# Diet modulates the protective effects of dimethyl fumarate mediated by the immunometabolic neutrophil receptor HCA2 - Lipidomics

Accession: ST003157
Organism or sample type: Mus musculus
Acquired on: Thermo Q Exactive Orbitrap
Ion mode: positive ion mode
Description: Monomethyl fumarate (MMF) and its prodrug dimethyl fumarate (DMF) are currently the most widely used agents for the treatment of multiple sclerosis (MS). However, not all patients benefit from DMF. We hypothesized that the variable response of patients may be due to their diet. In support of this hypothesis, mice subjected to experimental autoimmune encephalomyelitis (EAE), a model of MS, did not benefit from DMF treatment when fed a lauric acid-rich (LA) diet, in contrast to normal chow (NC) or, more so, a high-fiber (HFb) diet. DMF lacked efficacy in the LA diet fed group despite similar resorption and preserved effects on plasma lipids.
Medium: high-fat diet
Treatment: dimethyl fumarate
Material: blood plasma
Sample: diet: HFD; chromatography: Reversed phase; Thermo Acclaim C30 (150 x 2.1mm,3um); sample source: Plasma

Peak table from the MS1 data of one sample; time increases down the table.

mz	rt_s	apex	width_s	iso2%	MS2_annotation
828.792	1241	9.4e7	11	-
523.471	1241	8.0e7	11	-	C33H64O5 [M+H-H2O]+
822.755	1241	5.7e7	11	18	TG 48:1, C51H96O6 [M+NH4]+
853.725	1241	3.5e7	25	-
549.487	1241	3.2e7	11	-	C35H65O4+
1712.566	1241	2.3e7	8	75
1660.533	1241	2.2e7	8	-
1717.514	1241	2.1e7	11	52
1665.487	1241	2.0e7	8	-
1667.493	1241	1.4e7	8	-
848.770	1244	4.3e8	14	19
603.534	1244	8.1e7	17	10
1686.550	1244	5.9e7	11	74
1691.502	1244	2.7e7	11	73
1782.553	1244	2.7e7	11	-
1808.571	1244	1.6e7	11	-
1787.503	1244	1.1e7	16	-
874.786	1246	4.1e9	11	19
900.800	1246	2.2e9	14	22
601.518	1246	3.3e8	11	-
575.503	1246	2.1e8	11	-	C37H67O4+
879.740	1246	1.8e8	17	-	C55H100O6 [M+Na]+
577.519	1246	1.7e8	14	9
1731.537	1246	1.4e8	11	82
1757.551	1246	1.2e8	11	78
1736.489	1246	6.8e7	11	78
1762.504	1246	5.3e7	14	76
857.759	1246	3.1e7	11	-
1705.521	1246	3.0e7	11	81
551.503	1246	1.9e7	14	-
883.774	1246	1.7e7	17	21
875.718	1246	1.6e7	11	-
1710.474	1246	1.6e7	14	64
875.878	1246	1.3e7	11	-
905.755	1249	1.0e8	17	-
926.815	1255	3.8e8	22	-	TG 56:5, C59H104O6 [M+NH4]+
952.831	1258	2.1e8	14	24	TG 58:6, C61H106O6 [M+NH4]+
888.801	1258	7.2e7	12	21
978.847	1258	6.3e7	14	26	TG 60:7, C63H108O6 [M+NH4]+
931.771	1258	6.3e7	14	-
862.786	1258	4.2e7	14	19
957.787	1258	3.2e7	12	22
914.816	1258	2.0e7	14	-	TG 55:4, C58H104O6 [M+NH4]+
702.618	1258	1.6e7	12	-
893.757	1258	1.2e7	12	24
714.618	1261	1.0e9	11	15
719.573	1261	2.1e8	8	15
1411.203	1261	1.7e8	8	61
1416.156	1261	3.6e7	8	60
697.592	1261	2.7e7	11	13
603.534	1263	2.5e8	14	9	C39H72O5 [M+H-H2O]+
1740.523	1263	3.8e7	11	-
1735.568	1263	3.4e7	14	-
1573.386	1263	2.8e7	8	-
1578.341	1263	2.7e7	11	69
876.802	1266	2.3e9	11	20	TG 52:2, C55H102O6 [M+NH4]+
902.816	1266	1.1e9	14	21
850.786	1266	3.0e8	11	17
577.519	1266	2.7e8	11	8	C37H69O4+
881.756	1266	2.0e8	11	19
928.829	1266	1.9e8	14	21
907.771	1266	1.1e8	14	22
824.770	1266	3.2e7	11	16
855.741	1266	3.0e7	11	-
1761.584	1266	2.3e7	8	-
551.503	1266	2.2e7	11	8	C35H67O4+
1766.538	1266	2.2e7	8	-
933.783	1266	2.0e7	20	-
1793.557	1266	1.1e7	8	-
955.849	1269	1.9e7	14	-	C60H111N2O6+
981.867	1269	1.1e7	8	-
1337.188	1272	7.6e7	11	54
890.817	1272	1.5e7	16	-	TG 53:2, C56H104O6 [M+NH4]+
690.619	1275	3.1e9	13	13	CE 20:4, C47H76O2 [M+NH4]+
1363.205	1275	2.5e9	13	55
369.351	1275	2.4e9	13	4	C27H45+
673.592	1275	1.1e8	13	13
2035.786	1275	8.1e7	10	-
1041.936	1275	5.8e7	10	31
287.273	1275	1.4e7	16	-	C21H35+
1346.178	1275	1.4e7	10	55
695.573	1279	3.0e8	19	15
1368.156	1279	5.8e7	16	58
716.633	1282	3.8e8	10	14
1389.218	1282	1.9e8	10	58
721.588	1282	1.3e8	10	14
904.832	1285	1.5e8	11	20	TG 54:2, C57H106O6 [M+NH4]+
878.816	1285	9.1e7	11	19	TG 52:1, C55H104O6 [M+NH4]+
930.848	1285	6.2e7	11	23
704.633	1285	6.0e7	11	-
383.366	1285	4.4e7	11	-
852.801	1285	2.3e7	8	-
709.589	1285	2.1e7	11	-
909.787	1285	2.1e7	11	-	C57H106NaO6+
605.550	1285	1.2e7	11	-
956.863	1285	1.2e7	11	-
1289.189	1288	4.0e8	10	48
1339.202	1288	8.3e7	11	-
1263.173	1288	5.6e7	13	44
640.602	1288	3.4e7	10	-
1353.215	1288	1.3e7	11	59
991.921	1288	1.3e7	8	24
1937.771	1290	7.3e7	10	102
1315.370	1290	1.0e7	10	51
1315.205	1293	2.1e9	13	49	C90H156NO4+
666.618	1293	1.9e9	13	12	CE 18:2, C45H76O2 [M+NH4]+
1963.786	1293	2.0e8	13	-
1017.936	1293	1.3e8	10	33
1298.179	1293	3.6e7	13	54	C90H153O4+
649.592	1293	2.5e7	10	-
1368.236	1293	2.5e7	21	16
369.370	1293	1.4e7	13	-
671.573	1295	1.8e8	19	-	C45H76NaO2+
1341.214	1295	8.2e7	16	51
1320.156	1295	7.7e7	19	54
1968.737	1295	2.2e7	16	-
719.652	1295	1.6e7	16	7
1329.217	1298	7.8e7	11	-
680.633	1298	3.2e7	23	-
383.366	1298	3.0e7	14	-
862.822	1298	1.5e7	14	-	C55H108NO5+
900.800	1298	1.1e7	11	-
888.838	1298	1.1e7	14	-	C57H110NO5+
1304.208	1300	3.3e7	11	-
906.848	1300	2.4e7	11	21	TG 54:1, C57H108O6 [M+NH4]+
874.785	1300	1.7e7	11	-
695.573	1300	1.6e7	14	-
932.864	1300	1.5e7	14	22	TG 56:2, C59H110O6 [M+NH4]+
872.770	1300	1.2e7	11	-
1334.172	1300	1.2e7	11	59
685.589	1300	1.2e7	11	-
1344.232	1303	3.1e7	19	-
397.382	1303	2.6e7	11	-
694.648	1303	2.6e7	14	14	C47H80O2 [M+NH4]+
1278.192	1303	1.4e7	11	-
699.604	1303	1.3e7	11	-
880.832	1303	1.2e7	11	-
1333.319	1309	2.1e8	9	46
1984.930	1309	1.0e8	9	-
1331.230	1309	6.1e7	14	44
1325.271	1309	5.1e7	11	-
1338.272	1309	1.8e7	9	48
369.351	1312	9.8e8	14	4	C27H45+
1319.236	1312	9.4e8	11	50
1326.277	1312	7.1e8	11	48
668.634	1312	3.7e8	14	12
1971.839	1312	1.6e8	8	-
675.677	1312	1.6e8	11	13
1969.833	1312	1.5e8	11	-
1976.883	1312	1.4e8	11	-
1019.952	1312	9.4e7	14	32
1324.188	1312	6.2e7	14	50
673.589	1312	5.5e7	14	14
1026.995	1312	4.2e7	11	30
1302.208	1312	3.8e7	11	-
1309.253	1312	3.2e7	11	54
1973.847	1312	3.1e7	8	-
1981.821	1312	2.7e7	11	26
1974.776	1312	1.9e7	11	-
1293.221	1315	5.2e8	11	48
1300.262	1315	1.5e8	11	43
1943.817	1315	1.1e8	11	103
1950.871	1315	5.5e7	11	-
1276.193	1315	4.0e7	14	45
890.853	1315	1.6e7	14	-
916.868	1315	1.3e7	17	-
1283.234	1315	1.1e7	17	45
1267.205	1318	1.6e8	11	46
1917.803	1318	9.2e7	11	108
1298.174	1318	4.8e7	11	46
1891.787	1318	4.8e7	8	107
642.618	1318	4.7e7	11	11
1925.862	1318	3.4e7	8	36
1250.178	1318	2.8e7	11	43
1922.750	1318	2.5e7	20	89
1948.765	1318	2.1e7	11	-
1306.221	1318	1.3e7	14	-
1955.809	1318	1.1e7	11	-
1272.160	1320	2.7e7	11	48
1307.232	1320	2.5e7	11	-
1896.740	1320	1.9e7	11	101
383.367	1320	1.1e7	11	-
892.872	1329	1.7e7	12	21
918.887	1329	1.4e7	15	-
944.902	1329	1.3e7	12	-
619.603	1329	1.3e7	12	-
897.827	1329	1.1e7	15	-
593.588	1332	1.3e7	12	10
1323.270	1340	2.7e7	11	48
1328.224	1340	1.8e7	11	47
